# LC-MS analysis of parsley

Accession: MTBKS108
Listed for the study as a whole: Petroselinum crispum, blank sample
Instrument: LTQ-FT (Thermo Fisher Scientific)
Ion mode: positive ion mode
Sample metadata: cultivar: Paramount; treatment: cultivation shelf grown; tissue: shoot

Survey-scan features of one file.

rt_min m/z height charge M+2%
11.22 778.642 1.4e5 - -
11.22 1048.500 1.2e5 - -
11.22 502.624 1.0e5 - -
11.22 442.796 9.4e4 - -
11.22 426.822 9.0e4 - -
11.22 274.873 6.1e4 - -
11.22 585.711 5.7e4 - -
11.22 669.673 5.6e4 - -
11.22 1030.527 5.2e4 - -
11.22 737.661 4.8e4 - -
11.22 460.740 4.6e4 - -
11.22 1116.489 4.3e4 - -
11.22 821.621 4.2e4 - -
11.22 1098.514 4.0e4 - -
11.22 754.636 3.8e4 - -
11.25 512.782 7.0e4 - -
11.25 460.745 6.3e4 - -
11.25 883.558 4.1e4 - -
11.28 968.505 1.2e5 1 -
11.28 516.750 6.1e4 - -
11.28 868.568 5.9e4 - -
11.28 629.675 5.0e4 - -
11.28 602.709 3.8e4 - -
11.31 548.697 1.1e5 - -
11.31 684.673 8.4e4 - -
11.31 296.813 7.7e4 - -
11.31 768.634 7.4e4 - -
11.31 600.711 7.2e4 - -
11.31 1022.474 6.1e4 - -
11.31 448.762 6.0e4 - -
11.31 344.817 5.7e4 - -
11.31 212.851 5.0e4 - -
11.31 432.788 4.6e4 - -
11.31 938.510 4.2e4 - -
11.31 924.538 4.2e4 - -
11.31 674.639 4.2e4 - -
11.33 596.701 1.4e5 - -
11.33 686.628 1.3e5 - -
11.33 770.590 1.3e5 - -
11.33 466.734 1.3e5 - -
11.33 502.602 1.2e5 - -
11.33 382.773 1.1e5 - -
11.33 432.746 9.8e4 - -
11.33 212.852 8.9e4 - -
11.33 806.549 8.1e4 - -
11.33 854.552 8.1e4 - -
11.33 510.742 8.0e4 - -
11.33 858.520 7.8e4 - -
11.33 648.673 7.7e4 - -
11.33 852.553 7.2e4 - -
11.33 550.696 7.2e4 - -
11.33 736.601 7.1e4 - -
11.33 820.563 7.0e4 - -
11.33 652.683 6.8e4 - -
11.33 426.780 6.6e4 - -
11.33 936.517 5.7e4 - -
11.33 822.561 5.7e4 - -
11.33 892.508 5.7e4 - -
11.33 738.600 5.6e4 - -
11.33 600.669 5.5e4 - -
11.33 1020.475 5.4e4 - -
11.33 614.297 5.3e4 - -
11.33 686.671 5.0e4 - -
11.33 770.633 4.9e4 - -
11.33 668.657 4.8e4 - -
11.33 808.547 4.8e4 - -
11.33 618.683 4.4e4 - -
11.33 562.713 4.3e4 - -
11.33 327.652 4.2e4 - -
11.33 820.606 4.2e4 - -
11.33 846.588 3.8e4 - -
11.36 680.662 1.0e5 - -
11.36 700.646 8.5e4 - -
11.36 890.510 8.0e4 - -
11.36 762.626 7.7e4 - -
11.36 616.685 7.5e4 - -
11.36 675.639 6.4e4 - -
11.36 784.608 6.0e4 - -
11.36 720.616 6.0e4 - -
11.36 702.645 5.6e4 - -
11.36 672.654 5.1e4 - -
11.36 888.539 5.0e4 - -
11.36 957.119 4.7e4 - -
11.36 848.587 4.5e4 - -
11.36 758.602 4.1e4 - -
11.39 970.504 1.2e5 - -
11.39 634.657 1.2e5 - -
11.39 789.817 1.0e5 - -
11.39 1054.465 1.0e5 - -
11.39 1052.466 8.1e4 - -
11.39 936.558 7.1e4 - -
11.39 852.596 6.5e4 - -
11.39 425.295 6.4e4 - -
11.39 1138.423 6.0e4 - -
11.39 804.577 5.9e4 - -
11.39 756.618 5.7e4 - -
11.39 671.656 5.6e4 - -
11.39 764.622 5.3e4 - -
11.39 843.560 5.2e4 - -
11.39 517.344 4.9e4 - -
11.39 1020.519 4.8e4 - -
11.39 1136.429 4.4e4 - -
11.39 854.594 4.2e4 - -
11.39 755.617 3.8e4 - -
11.42 695.680 6.2e4 - -
11.42 757.615 5.9e4 - -
11.42 673.656 5.4e4 - -
11.42 938.554 5.1e4 - -
11.42 782.622 4.1e4 - -
11.42 670.708 3.7e4 - -
11.45 778.642 1.2e5 - -
11.45 526.758 1.1e5 - -
11.45 862.604 1.1e5 - -
11.45 696.679 1.0e5 - -
11.45 864.602 9.8e4 - -
11.45 512.782 8.4e4 - -
11.45 528.756 6.0e4 - -
11.45 713.642 5.0e4 - -
11.45 652.700 5.0e4 - -
11.45 730.718 4.0e4 - -
11.45 829.610 4.0e4 - -
11.47 502.627 1.1e5 - -
11.47 789.836 9.7e4 - -
11.47 847.071 9.0e4 - -
11.47 358.835 8.5e4 - -
11.47 394.923 7.7e4 - -
11.47 425.300 6.9e4 - -
11.47 462.766 6.7e4 - -
11.47 1129.412 6.0e4 - -
11.47 737.661 5.0e4 1 -
11.47 294.843 3.8e4 - -
11.49 616.664 1.2e5 - -
11.49 786.585 1.1e5 - -
11.49 870.548 1.0e5 - -
11.49 868.549 8.1e4 - -
11.49 1348.917 7.8e4 - -
11.49 946.565 7.8e4 - -
11.49 954.508 7.5e4 - -
11.49 425.306 6.4e4 - -
11.49 841.124 6.1e4 - -
11.49 291.851 5.2e4 - -
11.49 713.657 5.0e4 - -
11.49 664.658 4.9e4 - -
11.49 1036.473 4.6e4 - -
11.49 208.883 4.4e4 - -
11.49 956.508 4.2e4 - -
11.49 378.805 4.0e4 - -
11.49 564.279 4.0e4 - -
11.49 875.561 4.0e4 - -
11.49 428.820 4.0e4 - -
11.52 1120.608 1.4e5 - -
11.52 1124.113 1.3e5 - -
11.52 532.703 1.2e5 - -
11.52 618.662 1.2e5 - -
11.52 675.752 1.1e5 - -
11.52 700.626 1.1e5 - -
11.52 534.700 1.0e5 - -
11.52 1122.358 1.0e5 - -
11.52 948.564 8.4e4 - -
11.52 543.734 8.3e4 - -
11.52 1125.874 8.1e4 - -
11.52 845.080 7.6e4 - -
11.52 615.795 7.4e4 - -
11.52 751.774 7.2e4 - -
11.52 779.641 6.3e4 - -
11.52 364.780 5.9e4 - -
11.52 564.722 5.8e4 - -
11.52 258.900 5.6e4 - -
11.52 450.739 5.5e4 3 -
11.52 1118.863 5.4e4 - -
11.52 920.559 5.0e4 - -
11.52 952.512 5.0e4 - -
11.52 280.818 4.9e4 - -
11.52 708.638 4.8e4 - -
11.52 302.987 4.7e4 - -
11.52 788.582 4.5e4 - -
11.52 872.545 4.1e4 - -
11.52 905.585 4.0e4 - -
11.52 1018.550 3.7e4 - -
11.55 481.134 1.3e5 - -
11.55 502.620 1.2e5 - -
11.55 596.743 1.2e5 - -
11.55 673.220 1.1e5 - -
11.55 610.565 1.0e5 - -
11.55 448.741 9.8e4 - -
11.55 784.587 9.2e4 - -
11.55 702.624 9.1e4 - -
11.55 674.483 6.5e4 - -
11.55 479.849 6.1e4 - -
11.55 801.686 5.9e4 - -
11.55 620.660 5.7e4 - -
11.55 560.757 5.6e4 - -
11.55 1134.459 5.2e4 - -
11.55 758.705 5.1e4 - -
11.55 759.706 5.0e4 - -
11.55 374.803 4.6e4 - -
11.55 716.725 4.6e4 - -
11.55 1038.471 4.4e4 - -
11.55 517.592 3.7e4 - -
11.57 502.603 1.4e5 - -
11.57 959.674 1.4e5 - -
11.57 677.025 1.2e5 - -
11.57 789.797 1.2e5 - -
11.57 780.639 1.1e5 - -
11.57 921.603 9.8e4 - -
11.57 1382.110 9.8e4 - -
11.57 342.861 9.7e4 - -
11.57 518.838 9.5e4 - -
11.57 1016.552 9.2e4 - -
11.57 835.643 8.9e4 - -
11.57 1014.554 8.2e4 - -
11.57 919.604 8.0e4 - -
11.57 613.692 7.9e4 - -
11.57 460.719 7.6e4 - -
11.57 518.090 7.3e4 - -
11.57 481.779 6.9e4 - -
11.57 520.340 6.7e4 - -
11.57 520.717 6.4e4 - -
11.57 425.280 6.4e4 - -
11.57 331.874 5.8e4 - -
11.57 559.448 5.7e4 - -
11.57 1098.515 5.6e4 - -
11.57 480.812 5.4e4 - -
11.57 928.629 5.3e4 - -
11.57 561.634 5.1e4 - -
11.57 947.563 5.0e4 - -
11.57 458.761 4.9e4 - -
11.57 480.170 4.9e4 - -
11.57 706.638 4.7e4 - -
11.57 934.588 4.6e4 - -
11.57 274.873 4.5e4 - -
11.57 884.572 3.7e4 - -
11.59 669.673 1.4e5 1 45
11.59 583.758 1.4e5 - -
11.59 561.195 1.4e5 - -
11.59 748.643 1.4e5 - -
11.59 764.666 1.4e5 - -
11.59 560.320 1.4e5 - -
11.59 614.270 1.4e5 - -
11.59 667.719 1.3e5 - -
11.59 680.705 1.3e5 - -
11.59 848.627 1.3e5 - -
11.59 747.087 1.3e5 - -
11.59 1132.462 1.3e5 - -
11.59 552.845 1.2e5 - -
11.59 562.073 1.2e5 - -
11.59 966.537 1.2e5 - -
11.59 499.797 1.2e5 - -
11.59 518.463 1.2e5 - -
11.59 932.590 1.1e5 - -
11.59 751.682 1.1e5 - -
11.59 753.636 1.1e5 - -
11.59 668.673 1.1e5 - -
11.59 426.822 1.0e5 - -
11.59 754.633 9.9e4 1 -
11.59 653.698 9.9e4 - -
11.59 837.640 9.7e4 - -
11.59 839.160 9.6e4 - -
11.59 462.766 9.5e4 - -
11.59 1050.500 9.5e4 - -
11.59 585.756 9.0e4 - -
11.59 789.781 8.8e4 - -
11.59 752.635 8.7e4 - -
11.59 584.712 8.5e4 - -
11.59 1343.876 8.1e4 - -
11.59 921.559 8.1e4 1 -
11.59 483.724 8.1e4 - -
11.59 836.598 7.9e4 - -
11.59 512.782 7.9e4 - -
11.59 966.123 7.8e4 - -
11.59 753.679 7.7e4 - -
11.59 208.884 7.7e4 - -
11.59 1005.564 7.4e4 - -
11.59 394.903 7.4e4 - -
11.59 1354.001 7.3e4 - -
11.59 483.074 7.3e4 - -
11.59 480.491 7.2e4 - -
11.59 482.102 7.2e4 - -
11.59 415.835 6.9e4 - -
11.59 516.229 6.6e4 - -
11.59 1032.524 6.6e4 - -
11.59 1216.424 6.2e4 - -
11.59 1089.481 5.8e4 1 -
11.59 394.895 5.7e4 - -
11.59 501.795 5.6e4 - -
11.59 800.687 5.3e4 - -
11.59 562.513 5.2e4 - -
11.59 760.705 5.2e4 - -
11.59 628.673 5.1e4 - -
11.59 736.662 4.9e4 - -
11.59 863.604 4.7e4 - -
11.59 960.957 4.7e4 - -
11.59 544.717 4.6e4 - -
11.59 516.724 4.6e4 - -
11.59 1003.567 4.6e4 - -
11.59 448.259 4.5e4 - -
11.59 611.603 4.5e4 - -
11.59 344.859 4.5e4 - -
11.59 448.539 4.3e4 - -
11.59 745.537 4.3e4 - -
11.59 378.805 4.2e4 - -
11.59 750.989 4.0e4 - -
11.59 293.918 3.9e4 - -
11.59 1120.541 3.8e4 - -
11.59 449.380 3.8e4 - -
11.62 837.597 1.4e5 1 -
11.62 546.728 1.4e5 - -
11.62 627.691 1.2e5 - -
11.62 585.711 1.1e5 1 -
11.62 1130.464 1.0e5 - -
11.62 563.836 8.7e4 - -
11.62 669.718 8.7e4 - -
11.62 846.074 8.6e4 - -
11.62 717.724 8.6e4 - -
11.62 394.913 8.5e4 - -
11.62 921.430 8.0e4 - -
11.62 519.588 7.7e4 2 -
11.62 821.622 7.4e4 1 -
11.62 1006.519 7.0e4 - -
11.62 460.728 6.5e4 - -
11.62 671.961 6.5e4 - -
11.62 368.586 6.4e4 - -
11.62 674.745 6.0e4 - -
11.62 843.666 5.8e4 1 -
11.62 885.647 5.7e4 - -
11.62 1100.512 5.2e4 - -
11.62 840.141 5.0e4 - -
11.62 794.585 4.2e4 - -
11.62 878.538 4.0e4 - -
11.65 1127.640 1.2e5 - -
11.65 502.611 1.2e5 - -
11.65 1105.703 9.6e4 - -
11.65 450.506 6.6e4 - -
11.65 603.767 5.8e4 - -
11.65 633.761 4.3e4 - -
11.65 855.652 3.9e4 - -
11.65 844.087 3.8e4 - -
11.68 601.769 1.2e5 - -
11.68 685.730 1.1e5 - -
11.68 628.779 1.1e5 - -
11.68 302.988 9.9e4 - -
11.68 544.818 9.3e4 - -
11.68 433.846 6.2e4 - -
11.68 771.689 5.5e4 - -
11.68 712.741 4.4e4 - -
11.71 726.757 7.5e4 - -
11.71 394.909 7.3e4 - -
11.71 368.582 5.9e4 - -
11.74 390.911 1.3e5 - -
11.74 474.872 9.4e4 - -
11.74 460.722 5.7e4 - -
11.74 431.937 3.8e4 - -
11.77 407.013 1.4e5 - -
11.77 222.988 1.2e5 - -
11.77 222.987 5.1e4 - -
11.79 369.057 1.2e5 - -
11.79 222.029 8.3e4 - -
11.79 565.105 5.5e4 - -
11.79 393.982 5.3e4 - -
11.82 331.101 1.1e5 - -
11.82 527.148 1.0e5 - -
11.82 564.146 7.2e4 - -
11.82 705.185 7.2e4 - -
11.82 185.032 6.4e4 - -
11.82 368.098 6.4e4 - -
11.82 185.032 5.2e4 - -
11.82 394.909 4.6e4 - -
11.84 330.142 4.6e4 - -
11.87 489.193 1.4e5 1 -
11.87 691.104 8.5e4 - -
11.87 309.058 6.5e4 - -
11.87 813.299 4.9e4 - -
11.90 552.877 1.1e5 - -
11.90 691.094 9.8e4 - -
11.90 394.918 4.9e4 - -
11.90 1105.734 4.8e4 - -
11.90 368.590 4.1e4 - -
11.94 651.245 7.3e4 1 -
11.97 1179.413 1.4e5 1 -
11.97 614.316 9.3e4 - -
11.97 1070.317 6.9e4 1 -
11.97 814.282 4.0e4 - -
12.00 418.155 1.1e5 - -
12.00 552.895 6.3e4 - -
12.00 614.328 6.0e4 - -
12.00 726.266 5.5e4 1 -
12.00 502.633 4.0e4 - -
12.02 543.132 1.2e5 - -
12.02 295.113 9.9e4 - -
12.02 388.145 8.3e4 - -
12.02 960.303 5.8e4 1 -
12.02 148.060 5.8e4 - -
12.05 614.308 1.2e5 - -
12.05 148.060 9.1e4 - -
12.05 552.884 7.8e4 - -
12.05 258.110 6.0e4 - -
12.05 502.623 5.0e4 - -
12.08 328.123 4.8e4 - -
12.08 504.155 4.2e4 - -
12.14 183.085 4.3e4 - -
